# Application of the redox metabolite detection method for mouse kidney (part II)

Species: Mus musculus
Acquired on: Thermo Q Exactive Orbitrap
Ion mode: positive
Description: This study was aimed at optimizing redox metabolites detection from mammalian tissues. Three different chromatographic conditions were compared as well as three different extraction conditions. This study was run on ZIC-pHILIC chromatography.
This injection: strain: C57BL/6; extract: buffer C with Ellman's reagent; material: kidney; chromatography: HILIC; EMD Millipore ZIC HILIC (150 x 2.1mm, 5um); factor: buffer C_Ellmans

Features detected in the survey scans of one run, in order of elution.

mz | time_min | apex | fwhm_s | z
115.964 | 14.95 | 7.5e4 | 408 | -
162.907 | 14.98 | 1.3e5 | 205 | -
798.998 | 15.00 | 6.6e4 | 27 | -
117.960 | 15.00 | 5.0e4 | 256 | -
258.110 | 15.03 | 3.7e5 | 6 | -
239.128 | 15.30 | 4.7e4 | 336 | -
189.135 | 15.37 | 8.9e4 | 22 | -
339.264 | 15.45 | 2.5e5 | 569 | -
238.180 | 15.45 | 4.8e4 | 327 | -
416.373 | 15.70 | 5.0e4 | 156 | -
120.102 | 16.25 | 9.0e4 | 172 | -
122.006 | 16.27 | 7.5e4 | 410 | -
155.118 | 16.27 | 5.2e4 | 382 | -
440.943 | 16.82 | 1.1e5 | 30 | -
172.097 | 16.85 | 4.9e4 | 392 | -
340.268 | 17.05 | 7.4e4 | 64 | -
183.169 | 17.05 | 4.6e4 | 289 | -
275.207 | 17.22 | 8.7e4 | 54 | -
257.967 | 17.32 | 1.6e5 | 208 | -
251.978 | 17.40 | 9.1e4 | 175 | -
373.945 | 17.40 | 6.8e4 | 178 | -
156.150 | 17.45 | 5.5e4 | 273 | -
230.175 | 17.50 | 4.7e4 | 323 | -
346.982 | 17.67 | 1.8e5 | 172 | -
370.982 | 17.67 | 4.8e4 | 153 | -
181.939 | 17.70 | 1.1e5 | 49 | -
550.217 | 17.70 | 4.8e4 | 393 | -
259.916 | 17.75 | 4.6e4 | 52 | -
311.945 | 17.77 | 1.5e5 | 211 | -
274.994 | 17.82 | 6.4e4 | 193 | -
412.850 | 17.82 | 5.4e4 | 153 | -
375.937 | 17.90 | 1.1e5 | 172 | -
453.903 | 17.92 | 5.8e4 | 126 | -
256.983 | 18.02 | 6.2e4 | 193 | -
269.004 | 18.02 | 4.8e4 | 163 | -
351.937 | 18.07 | 3.1e5 | 195 | -
233.967 | 18.10 | 4.0e5 | 186 | -
96.081 | 18.10 | 4.7e4 | 243 | -
378.900 | 18.12 | 1.1e5 | 181 | -
155.990 | 18.20 | 1.2e5 | 172 | -
277.957 | 18.22 | 6.2e4 | 141 | -
164.103 | 18.25 | 7.2e4 | 51 | -
197.017 | 18.27 | 1.1e5 | 183 | -
452.881 | 18.35 | 8.1e4 | 180 | -
250.994 | 18.42 | 1.2e5 | 154 | -
174.001 | 18.47 | 2.8e5 | 175 | -
274.944 | 18.49 | 2.9e5 | 189 | -
198.001 | 18.49 | 1.7e5 | 204 | -
438.841 | 18.49 | 6.8e4 | 118 | -
256.933 | 18.52 | 4.9e4 | 124 | -
352.921 | 18.54 | 1.2e5 | 183 | -
120.972 | 18.54 | 1.0e5 | 409 | -
273.960 | 18.57 | 3.3e5 | 159 | -
352.937 | 18.62 | 5.0e4 | 100 | -
418.893 | 18.64 | 1.3e5 | 184 | -
183.149 | 18.67 | 5.0e4 | 332 | -
165.087 | 18.69 | 2.5e5 | 37 | -
196.967 | 18.72 | 1.5e5 | 132 | -
374.903 | 18.74 | 3.5e5 | 190 | 1
102.013 | 18.74 | 5.1e4 | 168 | -
195.983 | 18.77 | 7.6e4 | 72 | -
202.069 | 18.77 | 6.1e4 | 90 | -
179.990 | 18.77 | 6.0e4 | 178 | -
538.840 | 18.77 | 5.0e4 | 124 | -
126.066 | 18.77 | 4.9e4 | 15 | -
300.923 | 18.79 | 8.4e4 | 112 | -
400.883 | 18.79 | 5.9e4 | 160 | -
440.875 | 18.79 | 5.5e4 | 73 | -
297.960 | 18.82 | 1.0e5 | 175 | -
234.180 | 18.84 | 1.0e5 | 81 | -
422.864 | 18.87 | 1.2e5 | 78 | -
219.983 | 18.87 | 5.6e4 | 94 | -
297.925 | 18.87 | 4.7e4 | 66 | -
334.873 | 18.99 | 5.9e4 | 76 | -
178.956 | 18.99 | 5.4e4 | 70 | -
149.060 | 18.99 | 5.2e4 | 324 | -
296.926 | 19.02 | 3.5e5 | 94 | -
400.857 | 19.02 | 7.5e4 | 30 | -
340.916 | 19.04 | 1.1e5 | 84 | -
162.929 | 19.07 | 3.5e5 | 389 | -
184.920 | 19.07 | 5.1e4 | 51 | -
202.922 | 19.09 | 4.6e5 | 52 | -
218.949 | 19.09 | 2.4e5 | 49 | -
186.944 | 19.09 | 2.0e5 | 52 | 1
362.898 | 19.09 | 2.0e5 | 37 | -
528.830 | 19.09 | 4.9e4 | 28 | -
136.950 | 19.12 | 1.4e5 | 279 | -
384.880 | 19.12 | 6.5e4 | 18 | -
388.851 | 19.12 | 5.8e4 | 13 | -
322.879 | 19.12 | 5.4e4 | 13 | -
366.869 | 19.14 | 8.2e4 | 18 | -
406.888 | 19.14 | 6.9e4 | 36 | -
202.933 | 19.14 | 5.2e4 | 21 | -
268.893 | 19.17 | 3.3e5 | 22 | -
226.936 | 19.17 | 1.9e5 | 18 | -
398.873 | 19.17 | 9.9e4 | 22 | -
224.881 | 19.17 | 7.8e4 | 25 | -
186.912 | 19.17 | 7.2e4 | 22 | -
266.897 | 19.17 | 5.5e4 | 18 | -
308.886 | 19.19 | 2.9e5 | 18 | -
292.908 | 19.19 | 1.4e5 | 21 | -
480.822 | 19.19 | 1.2e5 | 18 | -
250.051 | 19.19 | 1.2e5 | 19 | -
358.880 | 19.19 | 1.2e5 | 16 | -
306.902 | 19.19 | 1.1e5 | 15 | -
284.920 | 19.19 | 9.2e4 | 21 | -
226.904 | 19.19 | 8.5e4 | 18 | -
450.852 | 19.19 | 6.3e4 | 16 | -
290.853 | 19.19 | 6.0e4 | 19 | -
472.834 | 19.19 | 5.1e4 | 10 | -
374.857 | 19.22 | 2.5e5 | 15 | -
180.964 | 19.22 | 2.2e5 | 60 | -
414.850 | 19.22 | 1.9e5 | 15 | -
546.794 | 19.22 | 1.8e5 | 15 | -
652.758 | 19.22 | 1.2e5 | 19 | -
464.844 | 19.22 | 8.6e4 | 18 | -
242.914 | 19.22 | 7.5e4 | 16 | -
538.805 | 19.22 | 6.6e4 | 9 | -
356.856 | 19.22 | 6.4e4 | 22 | -
372.874 | 19.22 | 5.2e4 | 13 | -
346.895 | 19.22 | 4.9e4 | 7 | -
454.843 | 19.22 | 4.7e4 | 15 | -
484.896 | 19.24 | 3.1e5 | 57 | -
312.907 | 19.24 | 1.4e5 | 55 | -
286.928 | 19.24 | 1.2e5 | 52 | -
586.786 | 19.24 | 9.8e4 | 18 | -
570.810 | 19.24 | 7.3e4 | 16 | -
412.867 | 19.24 | 5.6e4 | 10 | -
396.848 | 19.24 | 4.7e4 | 19 | -
494.816 | 19.24 | 4.7e4 | 9 | -
128.946 | 19.27 | 7.6e4 | 42 | -
478.839 | 19.27 | 7.3e4 | 16 | -
378.905 | 19.27 | 6.5e4 | 15 | -
440.828 | 19.27 | 4.7e4 | 9 | -
378.879 | 19.29 | 1.6e5 | 54 | -
531.816 | 19.29 | 1.3e5 | 46 | -
484.844 | 19.29 | 1.1e5 | 33 | -
550.814 | 19.29 | 8.1e4 | 61 | -
656.778 | 19.29 | 5.6e4 | 39 | -
676.771 | 19.29 | 5.3e4 | 13 | -
690.764 | 19.29 | 5.2e4 | 28 | -
444.851 | 19.32 | 1.3e5 | 34 | -
584.800 | 19.32 | 1.1e5 | 28 | -
590.808 | 19.32 | 6.9e4 | 24 | -
418.872 | 19.32 | 6.8e4 | 37 | -
752.763 | 19.34 | 6.2e4 | 40 | -
626.789 | 19.37 | 7.2e4 | 45 | -
234.077 | 19.39 | 2.8e5 | 60 | -
551.812 | 19.39 | 1.2e5 | 19 | -
498.831 | 19.39 | 1.1e5 | 45 | -
730.782 | 19.42 | 4.6e4 | 10 | -
976.669 | 19.47 | 6.3e4 | 36 | -
941.721 | 19.47 | 5.7e4 | 40 | -
524.836 | 19.47 | 4.9e4 | 15 | -
844.776 | 19.49 | 2.1e5 | 39 | -
561.829 | 19.49 | 1.5e5 | 40 | -
802.785 | 19.49 | 1.5e5 | 37 | -
519.839 | 19.49 | 1.2e5 | 46 | -
615.797 | 19.49 | 9.4e4 | 27 | -
528.856 | 19.49 | 9.3e4 | 39 | -
342.886 | 19.49 | 8.0e4 | 34 | -
739.313 | 19.49 | 6.3e4 | 31 | -
655.833 | 19.49 | 6.1e4 | 43 | -
668.781 | 19.49 | 5.4e4 | 25 | -
644.340 | 19.49 | 5.4e4 | 27 | -
835.758 | 19.52 | 9.1e4 | 39 | -
637.779 | 19.52 | 6.4e4 | 28 | -
792.295 | 19.52 | 5.3e4 | 31 | -
959.759 | 19.57 | 9.1e4 | 36 | -
253.180 | 19.57 | 5.3e4 | 93 | -
823.295 | 19.57 | 5.2e4 | 34 | 2
332.005 | 19.57 | 4.7e4 | 111 | -
804.759 | 19.59 | 3.0e5 | 43 | -
685.830 | 19.59 | 2.8e5 | 42 | -
833.786 | 19.59 | 2.3e5 | 34 | -
780.803 | 19.59 | 2.1e5 | 40 | -
917.768 | 19.59 | 1.5e5 | 37 | -
594.802 | 19.59 | 1.2e5 | 36 | -
848.720 | 19.59 | 1.0e5 | 28 | -
932.704 | 19.59 | 9.8e4 | 43 | -
590.856 | 19.59 | 7.8e4 | 43 | -
678.783 | 19.59 | 6.4e4 | 12 | -
834.287 | 19.59 | 6.1e4 | 30 | -
919.739 | 19.59 | 6.1e4 | 33 | -
795.739 | 19.59 | 5.2e4 | 28 | -
530.829 | 19.62 | 6.4e5 | 43 | -
654.830 | 19.62 | 5.9e5 | 42 | -
508.847 | 19.62 | 5.6e5 | 45 | 1
658.775 | 19.62 | 5.5e5 | 43 | 1
486.865 | 19.62 | 5.5e5 | 45 | 1
570.847 | 19.62 | 5.4e5 | 45 | -
676.811 | 19.62 | 5.0e5 | 43 | 1
526.884 | 19.62 | 4.6e5 | 43 | 1
592.803 | 19.62 | 4.2e5 | 45 | -
632.848 | 19.62 | 3.7e5 | 43 | -
738.812 | 19.62 | 3.5e5 | 40 | 1
822.794 | 19.62 | 3.1e5 | 40 | -
716.830 | 19.62 | 3.0e5 | 43 | 1
548.866 | 19.62 | 2.8e5 | 46 | -
760.794 | 19.62 | 2.5e5 | 39 | -
906.777 | 19.62 | 2.5e5 | 39 | 1
696.821 | 19.62 | 2.4e5 | 40 | -
643.839 | 19.62 | 2.3e5 | 42 | -
727.821 | 19.62 | 2.2e5 | 37 | -
707.812 | 19.62 | 2.2e5 | 40 | -
791.794 | 19.62 | 2.2e5 | 28 | 1
826.740 | 19.62 | 2.2e5 | 43 | -
601.848 | 19.62 | 2.1e5 | 43 | -
749.803 | 19.62 | 2.1e5 | 36 | -
864.786 | 19.62 | 1.9e5 | 39 | -
928.759 | 19.62 | 1.8e5 | 39 | -
800.813 | 19.62 | 1.7e5 | 42 | -
729.794 | 19.62 | 1.6e5 | 36 | -
667.794 | 19.62 | 1.5e5 | 34 | -
886.768 | 19.62 | 1.5e5 | 37 | -
895.786 | 19.62 | 1.4e5 | 21 | -
771.785 | 19.62 | 1.4e5 | 39 | -
948.768 | 19.62 | 1.3e5 | 28 | -
751.775 | 19.62 | 1.2e5 | 34 | -
625.788 | 19.62 | 1.2e5 | 42 | -
884.795 | 19.62 | 1.2e5 | 42 | -
897.758 | 19.62 | 1.2e5 | 31 | -
740.786 | 19.62 | 1.1e5 | 36 | -
762.767 | 19.62 | 1.1e5 | 28 | -
824.767 | 19.62 | 1.1e5 | 36 | -
910.723 | 19.62 | 1.1e5 | 45 | -
937.778 | 19.62 | 9.5e4 | 16 | -
559.856 | 19.62 | 9.0e4 | 27 | -
842.804 | 19.62 | 8.7e4 | 27 | -
968.777 | 19.62 | 8.3e4 | 22 | -
908.748 | 19.62 | 7.4e4 | 37 | -
990.759 | 19.62 | 6.9e4 | 36 | -
213.146 | 19.62 | 6.5e4 | 31 | -
728.323 | 19.62 | 6.5e4 | 31 | -
663.848 | 19.62 | 6.4e4 | 42 | -
890.712 | 19.62 | 6.0e4 | 39 | -
697.322 | 19.62 | 5.9e4 | 37 | -
943.692 | 19.62 | 5.8e4 | 30 | -
773.757 | 19.62 | 5.6e4 | 30 | -
926.784 | 19.62 | 4.8e4 | 25 | -
614.811 | 19.64 | 5.7e5 | 43 | -
698.793 | 19.64 | 4.6e5 | 45 | -
782.776 | 19.64 | 3.2e5 | 43 | -
358.918 | 19.64 | 2.7e5 | 37 | -
581.838 | 19.64 | 1.9e5 | 43 | -
813.776 | 19.64 | 1.8e5 | 36 | -
674.839 | 19.64 | 1.8e5 | 43 | -
758.821 | 19.64 | 1.7e5 | 19 | -
687.803 | 19.64 | 1.5e5 | 36 | -
853.795 | 19.64 | 1.5e5 | 39 | -
128.948 | 19.64 | 1.3e5 | 46 | -
398.885 | 19.64 | 1.2e5 | 49 | -
939.749 | 19.64 | 1.0e5 | 31 | -
610.866 | 19.64 | 9.0e4 | 42 | -
970.749 | 19.64 | 7.8e4 | 37 | -
497.856 | 19.64 | 7.6e4 | 31 | -
382.879 | 19.64 | 7.5e4 | 43 | -
572.821 | 19.64 | 5.9e4 | 39 | -
806.731 | 19.64 | 5.9e4 | 36 | -
655.331 | 19.64 | 5.7e4 | 34 | -
677.313 | 19.64 | 5.5e4 | 19 | 2
705.839 | 19.64 | 5.5e4 | 21 | -
332.999 | 19.64 | 5.1e4 | 148 | -
822.742 | 19.64 | 5.0e4 | 43 | -
182.190 | 19.64 | 5.0e4 | 208 | -
265.180 | 19.64 | 5.0e4 | 341 | -
102.091 | 19.64 | 4.8e4 | 79 | -
140.971 | 19.67 | 3.9e5 | 63 | -
128.948 | 19.67 | 2.5e5 | 37 | -
212.936 | 19.67 | 2.1e5 | 34 | -
466.841 | 19.67 | 1.2e5 | 42 | -
234.905 | 19.67 | 6.5e4 | 39 | -
252.928 | 19.69 | 6.7e5 | 40 | -
358.892 | 19.69 | 3.4e5 | 48 | -
769.813 | 19.69 | 2.1e5 | 39 | -
605.792 | 19.69 | 1.5e5 | 37 | -
583.811 | 19.69 | 1.3e5 | 42 | -
435.855 | 19.69 | 1.1e5 | 40 | -
815.749 | 19.69 | 1.1e5 | 33 | -
954.686 | 19.69 | 1.1e5 | 40 | -
621.856 | 19.69 | 6.6e4 | 18 | -
708.313 | 19.69 | 6.3e4 | 34 | -
256.059 | 19.69 | 6.2e4 | 40 | -
961.730 | 19.69 | 4.8e4 | 31 | -
592.829 | 19.72 | 5.6e5 | 43 | -
380.900 | 19.72 | 4.9e5 | 42 | -
464.883 | 19.72 | 4.4e5 | 43 | -
274.935 | 19.72 | 2.4e5 | 34 | -
811.804 | 19.72 | 1.9e5 | 39 | -
709.785 | 19.72 | 1.1e5 | 37 | -
487.841 | 19.72 | 9.9e4 | 46 | -
694.848 | 19.72 | 8.6e4 | 33 | -
678.771 | 19.72 | 8.6e4 | 39 | -
128.992 | 19.72 | 6.8e4 | 27 | -
425.868 | 19.72 | 5.5e4 | 42 | -
979.768 | 19.72 | 5.3e4 | 22 | -
157.083 | 19.74 | 1.1e5 | 37 | -
711.756 | 19.74 | 8.6e4 | 37 | -
403.886 | 19.74 | 6.8e4 | 39 | -
166.975 | 19.74 | 6.6e4 | 37 | -
623.830 | 19.77 | 2.2e5 | 40 | -
612.838 | 19.77 | 2.2e5 | 37 | -
718.803 | 19.77 | 2.1e5 | 40 | -
742.758 | 19.77 | 1.9e5 | 43 | -
634.821 | 19.77 | 1.9e5 | 39 | -
875.777 | 19.77 | 1.9e5 | 40 | -
539.847 | 19.77 | 1.5e5 | 42 | -
447.850 | 19.77 | 1.2e5 | 46 | 1
212.033 | 19.77 | 1.1e5 | 34 | -
625.801 | 19.77 | 1.1e5 | 31 | -
793.767 | 19.77 | 1.0e5 | 36 | -
466.857 | 19.77 | 1.0e5 | 13 | -
700.768 | 19.77 | 9.2e4 | 42 | -
888.742 | 19.77 | 9.2e4 | 36 | -
870.704 | 19.77 | 8.4e4 | 40 | -
488.840 | 19.77 | 6.9e4 | 36 | -
689.774 | 19.77 | 6.5e4 | 34 | -
106.972 | 19.77 | 5.8e4 | 30 | -
846.750 | 19.77 | 5.8e4 | 19 | -
845.278 | 19.77 | 5.6e4 | 18 | -
781.305 | 19.77 | 5.4e4 | 36 | -
571.850 | 19.77 | 5.1e4 | 33 | -
753.748 | 19.77 | 5.0e4 | 24 | -
208.938 | 19.79 | 4.7e5 | 40 | -
720.776 | 19.79 | 3.4e5 | 45 | -
764.739 | 19.79 | 2.4e5 | 43 | -
665.821 | 19.79 | 2.3e5 | 43 | -
541.820 | 19.79 | 2.1e5 | 42 | -
499.828 | 19.79 | 1.4e5 | 39 | -
316.188 | 19.79 | 1.3e5 | 57 | -
314.902 | 19.79 | 1.2e5 | 43 | -
866.760 | 19.79 | 1.0e5 | 31 | -
950.741 | 19.82 | 1.3e5 | 39 | -
645.811 | 19.82 | 1.2e5 | 42 | -
837.731 | 19.82 | 9.2e4 | 31 | -
636.794 | 19.84 | 6.0e5 | 45 | -
128.949 | 19.84 | 2.3e5 | 13 | -
206.943 | 19.84 | 1.5e5 | 61 | -
603.820 | 19.84 | 1.5e5 | 40 | -
855.768 | 19.84 | 1.3e5 | 37 | -
550.838 | 19.84 | 1.2e5 | 45 | -
877.749 | 19.84 | 7.5e4 | 40 | -
907.277 | 19.84 | 6.9e4 | 30 | -
477.846 | 19.84 | 6.3e4 | 42 | -
770.313 | 19.84 | 6.1e4 | 30 | -
420.867 | 19.84 | 6.0e4 | 43 | -
666.322 | 19.84 | 5.5e4 | 21 | -
921.712 | 19.84 | 5.0e4 | 31 | -
593.832 | 19.84 | 4.7e4 | 31 | -
698.766 | 19.87 | 1.8e5 | 43 | -
656.803 | 19.87 | 1.7e5 | 37 | -
686.331 | 19.87 | 5.4e4 | 36 | -
866.724 | 19.87 | 5.0e4 | 48 | -
354.895 | 19.89 | 5.2e4 | 48 | -
162.953 | 19.92 | 5.2e4 | 60 | -
774.746 | 19.92 | 5.0e4 | 9 | -
830.781 | 19.94 | 7.0e4 | 6 | -
746.798 | 19.94 | 6.5e4 | 6 | -
684.798 | 19.94 | 5.8e4 | 9 | -
693.817 | 19.94 | 5.3e4 | 7 | -
611.806 | 19.94 | 5.3e4 | 10 | -
810.772 | 19.94 | 5.0e4 | 9 | -
777.799 | 19.94 | 4.9e4 | 10 | -
673.807 | 19.97 | 8.6e4 | 9 | -
715.798 | 19.97 | 8.0e4 | 6 | -
589.824 | 19.97 | 7.7e4 | 9 | -
726.789 | 19.97 | 7.5e4 | 12 | -
664.792 | 19.97 | 6.9e4 | 19 | -
549.805 | 19.97 | 6.2e4 | 10 | -
704.807 | 19.97 | 6.2e4 | 12 | -
631.816 | 19.97 | 5.4e4 | 12 | -
872.772 | 19.97 | 5.3e4 | 6 | -
788.790 | 19.97 | 5.0e4 | 9 | -
569.816 | 19.97 | 5.0e4 | 7 | -
642.807 | 19.97 | 5.0e4 | 7 | -
799.781 | 19.97 | 4.9e4 | 9 | -
620.826 | 19.97 | 4.8e4 | 9 | -
820.731 | 19.99 | 6.8e4 | 10 | -
622.798 | 19.99 | 5.2e4 | 9 | -
662.817 | 20.01 | 6.8e4 | 9 | -
84.911 | 20.01 | 5.4e4 | 42 | -
758.729 | 20.01 | 5.0e4 | 12 | -
502.813 | 20.04 | 2.9e5 | 10 | -
630.785 | 20.04 | 1.5e5 | 10 | -
674.749 | 20.04 | 1.3e5 | 10 | -
586.821 | 20.04 | 1.2e5 | 9 | -
608.803 | 20.04 | 1.1e5 | 10 | -
652.765 | 20.04 | 1.1e5 | 13 | -
670.803 | 20.04 | 1.1e5 | 10 | -
480.857 | 20.04 | 1.0e5 | 12 | -
608.776 | 20.04 | 9.2e4 | 12 | -
692.784 | 20.04 | 9.1e4 | 12 | -
714.768 | 20.04 | 8.5e4 | 10 | -
736.750 | 20.04 | 6.7e4 | 15 | -
780.714 | 20.04 | 6.4e4 | 12 | -
798.748 | 20.04 | 6.1e4 | 7 | -
732.804 | 20.04 | 6.0e4 | 7 | -
842.712 | 20.04 | 5.4e4 | 9 | -
396.849 | 20.06 | 6.0e5 | 12 | -
462.820 | 20.06 | 4.6e5 | 12 | -
